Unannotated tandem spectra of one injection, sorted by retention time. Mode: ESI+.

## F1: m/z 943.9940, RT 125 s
{204.0902(22.2) 415.2141(19.0) 420.1808(23.3) 561.1663(13.8) 561.9351(14.3) 563.0775(15.9) 566.9663(31.7) 590.8271(17.5) 601.8257(13.2) 604.2304(17.5) 657.9473(11.6) 661.0294(14.8) 665.6993(19.6) 691.7693(18.0) 743.7824(18.5) 743.9561(12.7) 809.6875(16.4) 827.3678(14.8) 850.8031(21.2) 894.7995(23.3) 902.0189(15.3) 943.9933(100.0)}

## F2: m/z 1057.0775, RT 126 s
{136.0716(79.3) 140.9630(15.9) 231.0992(22.8) 352.8713(16.9) 421.1931(20.6) 440.7812(16.9) 462.9788(16.4) 571.0873(27.5) 698.6282(20.1) 724.6860(18.5) 731.7542(17.5) 814.6846(15.9) 836.9099(17.5) 880.8927(16.9) 922.0572(19.6) 943.8691(15.9) 943.9958(100.0) 944.9897(70.9) 945.9631(31.2) 975.8276(18.5) 1008.2296(17.5) 1015.5928(15.9)}

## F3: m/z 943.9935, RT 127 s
{203.9252(11.0) 257.0503(15.4) 302.9130(15.0) 382.7408(15.9) 488.9068(17.9) 507.5020(18.7) 533.9279(14.6) 535.7184(9.4) 559.6536(13.8) 564.4854(12.6) 618.6793(14.2) 636.1324(18.3) 717.7797(13.0) 721.6883(18.3) 725.6932(13.0) 740.1280(12.6) 760.8082(11.8) 763.9736(24.4) 820.8025(9.8) 836.6158(19.9) 837.3470(16.7) 943.9813(100.0)}

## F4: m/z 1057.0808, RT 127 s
{133.1372(16.8) 136.0741(34.2) 136.1069(11.4) 137.0780(12.4) 139.0859(11.1) 537.3689(11.1) 610.0414(16.4) 676.2625(8.1) 678.9358(10.1) 739.0455(7.4) 772.7733(13.4) 816.9125(8.1) 880.0004(7.0) 903.0038(11.4) 905.9488(11.1) 922.0022(10.1) 941.0212(12.4) 943.9818(100.0) 944.0469(16.4) 944.9904(36.6) 945.9915(7.4) 971.2130(10.7)}

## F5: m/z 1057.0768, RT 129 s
{70.8783(19.3) 124.9715(12.3) 136.0739(34.8) 137.0746(16.8) 460.6989(11.1) 539.0220(15.6) 630.0381(13.9) 729.3868(11.1) 770.9266(11.9) 780.7000(12.7) 819.0189(11.1) 836.0231(25.0) 892.5560(19.3) 943.7954(12.3) 943.9772(57.8) 943.9928(100.0) 944.9869(41.0) 945.7714(11.9) 945.9781(12.3) 947.0634(12.7) 1032.0099(13.1) 1039.9149(13.1)}

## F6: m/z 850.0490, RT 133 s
{207.2041(13.1) 265.3135(20.1) 274.1750(31.2) 319.9358(21.1) 342.9484(15.6) 359.9578(15.1) 431.9464(13.1) 451.9536(19.6) 452.9396(22.6) 461.0067(14.1) 476.7929(29.2) 494.7954(15.1) 543.9454(15.1) 579.3884(13.1) 655.9578(16.6) 665.8636(20.6) 675.9796(29.2) 677.9875(17.6) 806.8357(20.1) 807.9910(100.0) 808.0763(19.6) 809.0115(34.2)}

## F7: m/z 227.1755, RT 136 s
{97.0646(15.9) 98.9582(18.2) 111.0934(15.5) 114.0923(100.0) 115.0949(19.7) 115.9621(10.2) 120.9561(11.4) 134.9577(10.6) 138.1018(18.6) 145.0974(18.2) 184.9681(16.7)}

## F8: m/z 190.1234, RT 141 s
{49.7488(4.2) 110.6679(30.0) 114.0922(100.0) 135.7983(15.0) 149.0462(33.3)}

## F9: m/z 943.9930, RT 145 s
{133.9815(23.8) 378.8765(13.9) 449.3972(26.2) 493.2559(17.8) 498.4945(22.3) 503.0419(18.8) 537.4106(12.4) 563.9656(21.8) 565.7915(12.4) 569.2053(14.4) 582.2615(16.8) 584.7471(16.3) 630.0383(12.4) 630.5030(13.9) 632.6989(11.9) 706.7053(15.8) 725.9832(13.9) 776.9843(14.4) 831.4259(17.8) 846.0319(15.8) 902.0118(20.3) 943.9969(100.0)}

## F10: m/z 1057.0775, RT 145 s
{107.9710(25.0) 114.1007(27.9) 136.0727(100.0) 137.0770(53.7) 494.8219(28.7) 539.7802(24.3) 595.1017(13.2) 605.3806(23.5) 606.3114(34.6) 606.6202(24.3) 689.8233(16.2) 769.8164(24.3) 785.6574(15.4) 807.0674(23.5) 856.7640(24.3) 901.9879(15.4) 908.1492(17.7) 923.5807(25.0) 943.9750(63.2) 944.0663(25.7) 945.0093(22.1) 1038.0227(24.3)}

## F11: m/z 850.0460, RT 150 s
{223.1030(39.9) 236.9665(31.1) 245.9376(37.8) 260.9773(32.4) 286.3423(35.8) 309.1663(30.4) 324.9461(29.7) 410.1276(37.2) 429.9381(29.7) 451.9617(25.7) 478.7590(27.7) 523.9474(29.7) 633.0640(29.1) 635.9417(31.8) 655.9573(43.9) 676.0140(28.4) 714.0679(27.7) 752.4211(27.7) 770.1198(29.1) 807.8078(28.4) 807.9926(100.0) 808.9868(74.3)}

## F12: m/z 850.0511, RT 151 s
{176.9911(14.7) 189.0467(16.2) 217.0885(24.5) 223.9898(21.6) 225.1351(13.7) 264.1798(24.0) 299.9378(15.7) 319.9319(25.5) 359.9537(18.1) 431.9460(21.1) 543.9820(11.8) 600.8052(18.1) 619.2140(19.1) 654.2201(22.5) 675.9731(16.7) 676.0193(20.6) 681.6246(11.3) 714.7433(11.8) 807.9982(100.0) 808.2885(21.6) 808.9976(25.5) 809.9927(15.7)}

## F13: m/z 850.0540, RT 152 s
{173.9960(18.3) 309.9846(13.2) 319.9250(17.8) 328.9769(13.2) 359.9576(21.0) 373.1991(20.5) 427.8979(16.0) 442.0103(17.8) 451.9491(14.6) 471.9680(18.7) 535.6540(14.6) 543.9529(28.8) 548.4337(14.2) 557.2737(13.2) 648.5363(16.9) 675.6261(18.3) 675.9863(13.7) 676.9822(17.8) 695.9789(27.9) 807.9993(100.0) 808.9946(14.2) 810.0213(17.8)}

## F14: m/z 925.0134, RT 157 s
{321.9279(4.5) 565.9585(5.4) 677.9776(9.1) 789.9888(14.3) 922.0070(100.0) 923.0107(37.5)}

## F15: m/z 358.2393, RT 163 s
{98.0987(22.3) 117.0706(18.6) 128.0135(19.1) 143.0834(28.8) 165.0435(26.0) 170.1061(19.5) 171.1044(21.9) 186.1299(18.6) 237.1561(20.5) 240.1632(21.4) 242.1536(22.3) 243.1613(20.9) 243.8569(22.8) 249.8829(22.3) 254.1388(20.5) 267.1318(21.9) 286.2143(20.5) 312.1992(25.1) 312.2359(25.1) 342.2411(68.8) 343.2394(21.9) 358.2384(100.0)}

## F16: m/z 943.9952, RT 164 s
{135.0015(25.0) 250.0590(22.6) 250.0936(23.2) 301.2040(17.1) 382.0595(18.9) 395.4484(23.2) 431.4662(18.9) 451.5004(17.7) 508.8163(16.5) 536.8196(18.9) 558.8060(16.5) 636.2977(23.8) 642.8058(18.9) 661.7144(23.2) 675.1445(24.4) 731.0535(26.8) 749.7806(24.4) 782.3351(23.2) 789.9524(20.7) 845.7936(25.0) 922.0280(26.2) 944.0069(100.0)}

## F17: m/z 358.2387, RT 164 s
{66.0667(14.1) 98.0967(10.8) 118.0675(13.5) 119.0862(11.1) 133.1073(14.9) 147.1162(11.7) 166.0781(10.6) 169.1032(13.0) 173.1230(12.2) 179.0890(13.5) 193.1045(14.1) 222.1319(12.5) 237.1621(12.2) 239.1832(13.0) 260.1519(10.8) 269.0185(11.4) 277.7255(17.1) 296.9532(13.5) 342.2399(80.8) 343.2325(20.3) 356.2287(22.2) 358.2374(100.0)}

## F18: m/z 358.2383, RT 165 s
{60.0684(5.3) 140.1074(5.1) 144.0945(5.4) 176.1129(6.8) 207.1100(5.3) 209.1334(5.0) 218.0483(5.6) 222.1434(6.0) 224.1535(5.6) 227.1642(5.3) 253.7738(5.7) 254.1862(5.1) 258.1649(5.6) 268.1624(5.8) 280.1609(5.7) 281.1956(6.0) 294.1831(5.3) 340.2425(8.0) 341.2263(6.0) 342.2413(28.9) 356.2238(5.4) 358.2385(100.0)}

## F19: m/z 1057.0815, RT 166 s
{135.0061(40.2) 136.0760(80.4) 140.0663(50.5) 241.9274(39.2) 487.8507(40.2) 496.2256(35.1) 517.0560(18.6) 683.7823(32.0) 719.8815(24.7) 901.9985(49.5) 913.6863(37.1) 916.7451(38.1) 921.9893(23.7) 927.3514(12.4) 943.9983(86.6) 944.9992(100.0) 945.1461(12.4) 945.9784(15.5) 950.0229(20.6) 960.0547(26.8) 1032.8912(28.9) 1037.9955(28.9)}

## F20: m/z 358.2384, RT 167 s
{96.1276(4.4) 147.1052(5.9) 155.0848(6.1) 166.0807(4.3) 173.1411(6.3) 193.0972(4.8) 197.1212(6.1) 224.1498(6.3) 225.1501(6.5) 238.1530(4.7) 241.1420(4.9) 241.1790(5.8) 242.1543(5.7) 295.2005(4.4) 296.1984(7.6) 314.2106(6.9) 340.2294(8.3) 341.2428(9.9) 342.2417(31.5) 343.2446(7.9) 356.2191(5.3) 358.2369(100.0)}

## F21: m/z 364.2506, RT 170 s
{119.0885(20.1) 149.0292(27.4) 152.0794(23.5) 169.1032(23.5) 171.1124(17.3) 174.1353(39.1) 181.9317(22.9) 206.8118(10.6) 222.8922(36.9) 295.3028(21.2) 296.1893(22.4) 314.2159(26.8) 342.2448(23.5) 343.2447(28.5) 344.2464(100.0) 346.2315(44.1) 347.2410(26.8) 359.2408(16.2) 362.2570(46.9) 362.2990(7.3) 364.2481(57.0)}

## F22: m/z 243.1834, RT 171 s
{81.0357(21.6) 95.0863(31.3) 102.0912(100.0) 103.0878(25.4) 108.0952(19.5) 109.1011(24.3) 120.0853(23.2) 123.1158(50.3) 124.1208(14.6) 130.0755(26.5) 141.0764(23.8) 145.0687(20.5) 152.0425(24.3) 155.0835(24.3) 157.0153(14.1) 168.0746(15.7) 214.9211(18.4)}

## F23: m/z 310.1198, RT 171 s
{92.0562(36.0) 154.9076(31.5) 156.8907(36.9) 164.0480(35.1) 167.0750(41.4) 168.0772(42.3) 169.0850(37.8) 173.0365(39.6) 176.0327(100.0) 177.0389(32.4) 179.0652(51.4) 187.0435(28.8) 188.0523(35.1) 195.0929(31.5) 195.1151(34.2) 238.1535(49.6) 249.1443(33.3) 251.0800(31.5) 265.0995(26.1) 278.0675(36.0) 281.1193(52.2) 295.0907(31.5)}

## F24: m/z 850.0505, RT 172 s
{175.9917(51.2) 247.9425(20.7) 256.9770(34.5) 359.9539(28.1) 460.0030(21.3) 489.8096(25.9) 516.9753(24.7) 528.9958(25.3) 545.5200(21.3) 563.9515(22.4) 609.7812(24.1) 621.7925(20.1) 622.8104(24.7) 629.3791(24.7) 648.6937(22.4) 649.6724(19.5) 661.8483(23.6) 675.9838(25.9) 725.7901(22.4) 808.0021(100.0) 809.9706(20.1) 815.0652(22.4)}

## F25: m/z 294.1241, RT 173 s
{102.0367(16.9) 103.0384(18.2) 114.9761(14.7) 117.0642(18.2) 118.0612(26.2) 160.0396(100.0) 161.0424(23.0) 174.9819(15.0) 180.0787(15.0) 185.0455(15.6) 192.1021(18.5) 219.0937(27.5) 220.0999(15.3) 236.1164(15.0) 248.0863(16.9) 249.1003(21.4) 253.0966(35.5) 253.1310(19.8) 266.1342(20.8) 269.1102(14.7) 277.0907(99.4) 278.0956(49.5)}

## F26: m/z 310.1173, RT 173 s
{117.9682(40.9) 129.0696(27.6) 130.0415(22.8) 142.8122(35.4) 148.0443(34.6) 162.0656(45.7) 162.0910(26.8) 175.0372(30.7) 176.0344(62.2) 176.8826(30.7) 187.0462(22.8) 188.0482(100.0) 194.0823(31.5) 198.9256(40.9) 207.0923(37.8) 231.8986(38.6) 234.0555(29.9) 250.0624(25.2) 265.0950(26.8) 266.1124(36.2) 280.0991(25.2) 310.1151(30.7)}

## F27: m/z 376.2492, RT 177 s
{119.1319(8.6) 124.9026(8.9) 168.0875(8.6) 186.1258(16.2) 215.0553(14.0) 230.1833(12.7) 245.1774(18.3) 255.1489(10.5) 282.1915(8.9) 286.2111(8.6) 313.2515(9.5) 316.2277(11.1) 324.2228(11.6) 330.2031(11.8) 331.2492(9.5) 341.2364(12.7) 342.2436(9.9) 356.2178(16.2) 358.2361(20.0) 359.2397(11.0) 365.1952(9.9) 376.2486(100.0)}

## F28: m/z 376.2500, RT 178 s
{107.0547(13.1) 135.0433(13.4) 152.1112(13.4) 165.0795(12.3) 166.9978(12.8) 175.1083(13.1) 187.1361(12.8) 212.1494(12.3) 234.0676(12.5) 245.1299(16.4) 249.9460(14.2) 264.1800(13.6) 268.2033(12.5) 272.7531(14.5) 300.2000(19.5) 314.2175(31.5) 327.2213(13.9) 346.6811(14.8) 350.2254(13.1) 358.2387(18.1) 359.2347(15.6) 376.2466(100.0)}

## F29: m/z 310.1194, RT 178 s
{72.8846(21.7) 130.0392(23.3) 142.8598(17.9) 173.0443(19.2) 174.0118(17.9) 176.0332(100.0) 177.0373(21.3) 184.0937(20.8) 188.0486(29.2) 192.0828(24.6) 195.1068(18.8) 196.1256(18.8) 223.0824(22.5) 238.0828(22.1) 251.0863(30.8) 252.0650(19.2) 266.0836(25.8) 274.9565(24.6) 280.1019(18.3) 281.1044(30.4) 293.0838(19.2) 294.9915(19.6)}

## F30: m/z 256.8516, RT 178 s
{95.0826(39.2) 102.0920(42.5) 103.1030(64.2) 119.0103(32.5) 123.1173(100.0) 136.0466(44.2) 143.0001(30.8) 143.8320(41.7) 145.0279(30.0) 151.0064(27.5) 163.0434(75.8) 166.9926(35.8) 167.0904(28.3) 169.0591(35.8) 171.0004(36.7) 184.1720(30.8) 186.0812(28.3) 187.9320(35.8) 193.9132(35.8) 194.9928(34.2) 229.1336(31.7) 254.9169(28.3)}

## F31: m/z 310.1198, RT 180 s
{51.0757(41.7) 120.0438(40.0) 148.0403(67.5) 165.0640(40.8) 166.0679(52.5) 176.0339(100.0) 177.0380(66.7) 187.0298(38.3) 187.0489(44.2) 188.0483(100.0) 189.0686(57.5) 190.0606(55.8) 204.0900(45.8) 235.0856(43.3) 237.1040(43.3) 244.1088(44.2) 245.1516(40.8) 251.0780(40.8) 252.0616(59.2) 265.0954(45.8) 266.0784(42.5) 268.1053(38.3)}

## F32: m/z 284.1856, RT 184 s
{52.9213(13.5) 71.0577(15.9) 96.0905(13.8) 102.0931(27.2) 103.0949(12.3) 104.1017(15.6) 123.1147(38.0) 127.0447(16.8) 143.0920(28.1) 145.0493(47.9) 146.0551(11.7) 152.0497(12.6) 156.1000(23.4) 162.0706(13.8) 169.0927(12.0) 170.0464(13.8) 192.0499(12.0) 202.1079(100.0) 203.1081(15.3) 227.1393(19.5) 228.1215(14.1) 282.0943(13.2)}

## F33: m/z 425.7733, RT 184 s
{65.0948(23.6) 102.0266(20.8) 123.1174(74.5) 145.0509(39.2) 146.0483(23.6) 155.1652(27.8) 176.1104(20.8) 183.9613(20.8) 184.1345(37.3) 191.1652(26.9) 202.1053(100.0) 203.1131(20.8) 220.9292(21.7) 228.1199(33.5) 245.1549(21.2) 246.1498(23.6) 271.0529(21.7) 285.1810(23.6) 310.7570(31.6) 325.7322(22.2) 351.2315(29.7) 372.0387(24.5)}

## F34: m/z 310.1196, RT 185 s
{117.0555(17.5) 119.0667(18.2) 146.1903(18.2) 148.0361(23.4) 168.0806(22.7) 172.0404(17.9) 174.0234(21.3) 176.0356(100.0) 177.0380(28.2) 188.0490(88.0) 207.0865(17.9) 221.0684(17.9) 251.0844(24.7) 251.1084(20.6) 252.0902(43.3) 265.0976(21.7) 266.0898(20.3) 269.0981(31.6) 281.0985(26.8) 281.1100(22.7) 293.0929(26.5) 310.1207(27.1)}

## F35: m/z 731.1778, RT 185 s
{163.0382(23.2) 215.0523(23.2) 255.0090(20.1) 266.9823(15.2) 331.0893(20.7) 350.3706(32.3) 359.0142(39.0) 359.0557(15.9) 367.0345(23.8) 377.0853(100.0) 378.0865(21.3) 379.0973(21.9) 380.9363(25.0) 389.0552(22.6) 412.8044(23.8) 431.2392(21.9) 471.0043(16.5) 527.0108(18.3) 533.2339(21.3) 539.0128(15.9) 607.3114(21.3) 634.9836(35.4)}

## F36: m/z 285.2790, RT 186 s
{59.0363(22.2) 59.0547(26.9) 98.0968(22.8) 99.0438(63.7) 99.0564(46.8) 101.0240(25.1) 102.0945(31.0) 110.0949(18.1) 123.1117(48.5) 145.0495(23.4) 163.0349(29.8) 168.0901(21.1) 174.1404(24.6) 176.0471(24.0) 184.0910(26.3) 202.1063(100.0) 221.9393(25.7) 231.0930(26.9) 237.0520(30.4) 242.2405(17.5) 244.9367(24.6) 254.1167(28.1)}

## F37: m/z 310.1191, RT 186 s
{102.0950(13.0) 108.0517(13.2) 118.0287(26.1) 120.0613(12.0) 126.0262(11.8) 148.0413(29.0) 149.0462(21.3) 166.1039(12.0) 175.0635(15.3) 176.0345(100.0) 188.0432(39.3) 189.0640(36.0) 194.0608(25.7) 209.1309(11.8) 223.0887(12.2) 251.0900(26.1) 252.0943(15.3) 263.0716(12.4) 264.1046(21.3) 265.0999(24.6) 266.0886(19.9) 310.1219(28.4)}

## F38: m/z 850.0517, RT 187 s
{72.8829(26.4) 247.0970(19.6) 258.9557(30.7) 269.0743(23.3) 280.0258(34.4) 285.1817(26.4) 302.9582(19.6) 311.1363(24.5) 347.9422(23.3) 353.8739(24.5) 431.9490(27.0) 440.7059(21.5) 478.7549(28.2) 513.1269(22.1) 591.9500(21.5) 626.0182(20.3) 634.8684(20.9) 681.1835(22.1) 693.9749(22.1) 773.3159(27.0) 807.9873(100.0) 809.0250(20.3)}

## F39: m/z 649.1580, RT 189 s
{100.0441(44.6) 176.0470(41.6) 216.9829(41.6) 224.9709(47.5) 226.9454(48.5) 239.8209(39.6) 258.0947(52.5) 277.8782(49.5) 315.0240(43.6) 335.0308(53.5) 336.0137(45.6) 343.0173(100.0) 358.0360(39.6) 374.0544(64.4) 376.8181(48.5) 379.3917(65.3) 448.1194(44.6) 526.4990(41.6) 559.5263(55.5) 569.1052(46.5) 577.9851(45.6) 649.1600(40.6)}

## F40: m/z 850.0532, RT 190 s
{137.9871(22.3) 158.0393(20.8) 284.2008(16.3) 310.1152(18.8) 366.9808(19.8) 411.9189(25.2) 467.3567(16.8) 470.8095(19.8) 487.7762(22.8) 509.8853(17.3) 543.9729(17.8) 564.9391(17.3) 586.7021(21.3) 628.9739(19.3) 655.9723(15.8) 672.0039(16.3) 675.9722(16.8) 684.4905(20.3) 762.5051(16.3) 781.2778(19.8) 808.0024(100.0) 809.0352(23.8)}

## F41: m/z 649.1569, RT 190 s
{76.9270(35.5) 121.9616(24.3) 122.9218(24.3) 208.9867(33.7) 224.0970(26.6) 246.1029(42.0) 252.0871(47.3) 253.0973(46.8) 260.0295(27.8) 333.0251(52.7) 334.0403(29.0) 337.8914(25.4) 343.0291(37.3) 345.0188(48.5) 357.0255(22.5) 358.0228(26.0) 374.0574(100.0) 376.9648(34.3) 397.0808(28.4) 429.4882(27.8) 570.1025(25.4) 571.1008(23.7)}

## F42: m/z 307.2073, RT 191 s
{116.1132(69.6) 123.1190(24.5) 145.0434(27.0) 146.0266(28.4) 148.0395(54.9) 160.0524(24.0) 165.0768(22.1) 167.0791(26.0) 172.0459(22.1) 174.0248(32.8) 176.0350(100.0) 180.0802(26.5) 187.0924(26.0) 189.0639(45.1) 200.1485(23.5) 202.1062(39.7) 206.0938(28.4) 216.1249(31.9) 265.0961(43.1) 269.0826(37.7) 280.1089(39.2) 293.0956(26.0)}

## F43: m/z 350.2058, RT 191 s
{60.0206(26.8) 99.0486(59.5) 99.0868(38.9) 115.0380(23.7) 123.1168(41.6) 143.0892(51.1) 144.0970(31.1) 145.0496(77.9) 156.1078(33.2) 159.0616(23.7) 160.0658(24.2) 166.0653(24.2) 171.1174(22.6) 202.1076(100.0) 205.1263(29.0) 207.0721(23.7) 217.1224(33.7) 228.1279(28.4) 239.0885(24.2) 256.9226(24.2) 284.9026(23.2) 324.2253(42.6)}

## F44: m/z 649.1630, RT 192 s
{132.9696(45.0) 233.0698(25.8) 251.0832(29.2) 252.0860(100.0) 265.0896(25.8) 315.0150(29.8) 333.0296(62.3) 334.0206(28.5) 335.0299(51.0) 343.0279(27.1) 344.0363(31.8) 356.0410(24.5) 362.8065(28.5) 374.0532(25.8) 375.0545(64.9) 376.0480(35.1) 442.9395(25.8) 444.8349(33.1) 451.0355(27.1) 494.6046(24.5) 537.7748(31.8) 636.2076(29.8)}

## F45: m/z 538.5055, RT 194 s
{166.0192(87.7) 188.9756(63.3) 247.9267(71.4) 314.0816(63.3) 317.1968(81.6) 320.1528(57.1) 326.8685(69.4) 343.4017(28.6) 374.9198(49.0) 389.1690(83.7) 395.4725(100.0) 403.9439(67.3) 427.1818(83.7) 433.9210(69.4) 451.4880(85.7) 454.9243(83.7) 479.2600(49.0) 481.4673(95.9) 519.2085(61.2) 523.9540(75.5)}

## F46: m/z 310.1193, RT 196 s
{118.0283(22.6) 148.0392(22.0) 159.0629(11.3) 160.0546(12.0) 168.0854(11.7) 173.0305(12.5) 174.0178(14.7) 176.0345(100.0) 188.0452(46.4) 189.0625(24.5) 192.0665(12.4) 222.0559(14.0) 224.0663(16.8) 236.0943(11.8) 251.0808(41.9) 252.0834(11.8) 265.0961(12.5) 266.0935(19.0) 267.0969(16.5) 280.1090(12.3) 281.0919(11.6) 293.0879(20.4)}

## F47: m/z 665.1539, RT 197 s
{106.0645(51.1) 173.0286(45.6) 246.7248(65.6) 251.0837(74.5) 252.0912(90.0) 253.0938(46.7) 267.0734(45.6) 292.1169(54.4) 335.0259(42.2) 341.0086(60.0) 343.0257(45.6) 349.0233(54.4) 350.0317(55.6) 351.0192(72.2) 367.1489(48.9) 374.0475(100.0) 390.0609(56.7) 397.0722(44.4) 495.2292(46.7) 578.9955(44.4) 582.1174(46.7) 607.3850(56.7)}

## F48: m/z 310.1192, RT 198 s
{102.0901(12.2) 120.0576(25.3) 121.0665(12.6) 122.0533(10.4) 145.0473(16.1) 148.0373(14.1) 159.0702(13.8) 176.0339(100.0) 188.0462(43.7) 202.1087(22.4) 216.1180(14.2) 224.0694(10.4) 251.0817(47.6) 252.0777(12.1) 265.1012(36.2) 266.0935(20.2) 267.0887(17.1) 268.0804(13.2) 269.0870(19.6) 280.1045(14.1) 281.1107(11.7) 293.0869(13.7)}

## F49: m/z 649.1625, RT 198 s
{66.9692(22.5) 133.0822(19.7) 179.9771(20.5) 214.9735(18.4) 251.0794(33.6) 252.0863(88.9) 253.0963(47.5) 292.0967(19.3) 294.1306(19.7) 333.0305(100.0) 334.0388(27.9) 335.0265(75.4) 343.0188(45.5) 345.0243(46.3) 374.0533(34.0) 375.0609(46.7) 376.0504(28.3) 384.0500(60.3) 398.0842(18.4) 481.8910(22.9) 567.1082(26.2) 649.1579(23.4)}

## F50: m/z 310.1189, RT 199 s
{120.0566(19.0) 145.0480(15.5) 148.0375(17.1) 160.0525(17.8) 176.0344(100.0) 188.0471(90.6) 189.0619(17.1) 202.1073(18.5) 220.0832(18.7) 223.0942(19.7) 237.0949(16.9) 251.0762(68.8) 252.0666(45.2) 264.0985(25.8) 265.1016(54.3) 266.0874(29.3) 267.0814(20.4) 267.0953(16.9) 267.1029(22.3) 281.1043(41.7) 293.0950(20.8) 310.1170(61.8)}

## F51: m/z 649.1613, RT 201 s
{138.0340(11.9) 198.9929(10.3) 223.0912(11.7) 235.1040(13.3) 251.0860(43.2) 252.0872(100.0) 253.0932(16.2) 274.1584(11.3) 276.8309(10.5) 315.0200(17.2) 317.0196(10.9) 333.0295(56.5) 334.0337(22.4) 335.0261(25.2) 336.0228(11.1) 343.0258(33.5) 345.0213(13.1) 374.0594(41.8) 376.0563(18.8) 384.0496(13.7) 400.0830(10.7) 512.7616(10.5)}

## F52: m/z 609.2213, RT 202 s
{141.9477(12.4) 222.8386(15.1) 230.9145(12.8) 239.0941(12.8) 266.9920(14.3) 270.0545(11.2) 284.9497(9.7) 292.1031(11.6) 311.2661(17.8) 316.1061(100.0) 317.1065(28.7) 318.1013(13.2) 334.1137(23.3) 335.1060(13.6) 369.1728(14.0) 375.1432(10.1) 390.6820(12.0) 429.9794(20.2) 444.9778(16.7) 475.1686(10.5) 540.1870(13.6) 594.1307(20.5)}

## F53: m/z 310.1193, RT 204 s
{107.0629(8.1) 118.0293(15.9) 120.0448(7.4) 148.0405(8.9) 160.0516(13.4) 174.0542(10.4) 176.0344(100.0) 177.0380(7.8) 188.0478(51.7) 189.0672(10.4) 251.0825(20.7) 252.0644(10.1) 252.0857(11.8) 265.0983(35.9) 266.0942(9.4) 267.0757(8.8) 267.1004(7.7) 269.0920(10.5) 280.1050(12.3) 281.1065(17.0) 293.0902(7.1) 310.1173(11.1)}

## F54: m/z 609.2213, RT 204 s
{98.9858(18.6) 162.9866(19.0) 196.0280(11.1) 197.0436(13.3) 216.0809(17.7) 234.9422(20.8) 307.1433(13.3) 315.2183(21.2) 315.7627(19.0) 316.1045(100.0) 317.1085(26.5) 317.2073(13.7) 318.0977(15.9) 318.1225(15.5) 334.0720(23.4) 335.1205(16.8) 389.9388(19.5) 395.0727(18.1) 417.8175(18.1) 450.8115(12.8) 454.8860(19.5) 481.7685(14.6)}

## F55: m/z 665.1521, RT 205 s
{106.0706(17.6) 174.0595(19.5) 220.9441(20.3) 251.0846(38.3) 252.0867(100.0) 264.1087(18.8) 268.0935(16.9) 333.0335(49.8) 335.0245(25.3) 341.0000(17.6) 343.0206(29.9) 355.1592(17.6) 371.7203(20.3) 374.0538(41.8) 375.0559(17.2) 376.0551(26.8) 384.0544(52.9) 386.0499(18.4) 414.0630(19.9) 565.1003(16.5) 626.1176(16.9) 665.1486(31.0)}

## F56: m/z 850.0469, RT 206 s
{145.9882(32.6) 175.9864(26.5) 185.9536(40.1) 188.9920(29.9) 297.9420(34.0) 308.3305(30.6) 337.0361(23.1) 421.7609(21.1) 457.9476(28.6) 496.6519(21.1) 523.1388(22.4) 524.1134(26.5) 524.6786(31.3) 540.1408(32.0) 542.4236(29.9) 543.9575(27.9) 567.9048(23.1) 618.1251(27.9) 753.6611(26.5) 795.1303(35.4) 808.0075(100.0) 808.9814(47.6)}

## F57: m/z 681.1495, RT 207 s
{81.9971(42.8) 127.9933(47.9) 133.9860(44.9) 165.9987(42.8) 240.9134(42.8) 251.0800(50.0) 253.9866(45.9) 264.1034(100.0) 268.0839(47.9) 292.1096(54.1) 332.0344(42.8) 340.1271(49.0) 343.0183(42.8) 344.0314(54.1) 349.0196(42.8) 356.0187(52.1) 372.0443(76.5) 374.0392(51.0) 388.0365(91.8) 400.0970(51.0) 413.0676(42.8) 559.0747(46.9)}

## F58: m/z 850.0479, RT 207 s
{236.9540(21.7) 279.9192(28.3) 288.0119(25.0) 319.9072(24.3) 361.9352(24.3) 396.1853(27.0) 412.8772(23.0) 431.9421(27.0) 451.9502(55.9) 530.8008(25.7) 538.0890(25.0) 543.9637(35.5) 623.7493(29.6) 654.0118(28.3) 665.1343(22.4) 668.7322(22.4) 675.9648(24.3) 675.9794(59.9) 725.9883(30.9) 739.0944(23.7) 808.0023(100.0) 809.0129(38.2)}

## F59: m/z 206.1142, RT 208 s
{96.0593(29.2) 98.0396(40.2) 109.0775(46.2) 121.0782(41.7) 130.0573(26.6) 133.0753(31.2) 138.0345(25.1) 148.0394(25.1) 148.0564(36.2) 149.0704(27.1) 149.1100(51.8) 150.1152(82.4) 151.0882(44.7) 163.0914(55.3) 163.1239(27.1) 175.9468(30.7) 177.1010(36.2) 178.1080(43.7) 179.1113(27.6) 191.1174(100.0) 192.1204(49.8) 202.0638(26.6)}

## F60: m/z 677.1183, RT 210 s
{198.9896(10.0) 200.9913(10.3) 210.9935(9.6) 293.1653(14.0) 303.6686(12.5) 327.0129(10.8) 328.0064(12.0) 333.0033(12.3) 343.9994(11.8) 358.0305(10.0) 372.0694(10.5) 381.2198(16.9) 388.0320(100.0) 389.0384(12.3) 390.0241(27.2) 390.0747(10.8) 398.0267(20.8) 399.0335(16.7) 401.0329(11.3) 502.0733(11.5) 581.4642(10.8) 677.1196(33.8)}

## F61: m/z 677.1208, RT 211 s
{107.9647(14.9) 119.0601(14.3) 154.9842(15.5) 163.0399(15.5) 247.1562(14.6) 328.0135(23.3) 338.9092(13.7) 340.0827(13.4) 345.9992(14.9) 348.0176(22.0) 355.0651(21.4) 358.0157(13.4) 359.0018(30.7) 371.0219(14.6) 371.2404(15.8) 377.3164(16.8) 388.0369(100.0) 389.0511(32.3) 390.0331(42.2) 398.0333(52.8) 400.0254(20.5) 677.1275(14.0)}

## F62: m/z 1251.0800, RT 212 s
{107.9647(29.5) 132.9879(34.1) 195.0954(21.4) 330.0803(100.0) 331.0940(35.8) 335.1166(19.7) 337.2405(20.8) 436.1795(19.1) 627.9510(20.2) 666.8338(26.6) 690.8475(26.0) 705.7631(21.4) 866.9296(21.4) 873.1055(20.8) 887.8284(18.5) 889.5965(18.5) 902.5428(19.7) 918.7833(18.5) 922.0016(18.5) 934.8217(22.5) 949.1952(27.2) 989.5962(18.5)}

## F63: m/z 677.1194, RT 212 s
{86.0118(32.7) 172.9866(28.0) 175.0265(33.3) 200.9955(33.9) 210.9841(29.2) 258.9413(28.0) 260.9419(38.7) 285.1109(38.7) 292.0656(33.3) 326.0125(29.2) 329.9919(28.6) 342.0162(27.4) 346.0214(48.2) 360.9814(27.4) 388.0353(77.4) 389.0396(50.6) 390.0309(100.0) 398.0277(46.4) 400.0286(47.6) 401.0289(29.2) 587.7151(27.4) 677.1133(83.3)}

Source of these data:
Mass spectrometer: maXis
Run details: dose: 10 µM; extract: methanol; run type: standard
Project: NIH Pharmacologically Active Library
